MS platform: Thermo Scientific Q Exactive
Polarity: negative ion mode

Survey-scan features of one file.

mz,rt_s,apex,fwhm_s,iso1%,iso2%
97.000,799,2.0e5,7,-,-
314.880,800,8.8e4,45,-,-
135.045,800,8.4e4,4,-,-
454.838,800,7.0e4,83,-,-
198.983,801,7.9e4,118,-,-
96.960,802,4.0e5,4,-,-
135.045,802,9.3e4,5,-,-
156.998,803,1.6e5,14,-,-
119.053,803,4.7e4,9,-,-
96.960,804,4.0e5,5,-,-
119.077,805,2.6e5,8,-,-
96.939,807,1.6e5,11,-,-
118.993,808,3.8e5,7,-,-
119.048,808,1.3e5,4,-,-
181.062,808,1.0e5,2,-,-
220.082,808,8.0e4,2,-,-
119.049,808,6.5e4,4,-,-
140.963,808,6.2e4,16,-,-
185.093,808,5.7e4,11,-,-
119.076,810,4.3e5,6,-,-
118.051,810,4.1e5,2,-,-
109.041,810,2.9e5,2,-,-
94.972,810,2.9e5,2,-,-
135.045,810,2.0e5,5,-,-
92.011,810,1.9e5,2,-,-
181.062,810,1.8e5,2,-,-
72.993,810,1.7e5,2,-,-
222.098,810,1.7e5,8,-,-
123.056,810,1.4e5,2,-,-
122.025,810,1.3e5,5,-,-
148.044,810,1.3e5,2,-,-
104.035,810,1.2e5,3,-,-
105.019,810,1.1e5,4,-,-
130.051,810,1.1e5,2,-,-
165.078,810,1.1e5,4,-,-
111.057,810,9.9e4,4,-,-
144.067,810,9.3e4,4,-,-
158.082,810,8.3e4,2,-,-
110.025,810,8.2e4,2,-,-
157.062,810,4.7e4,7,-,-
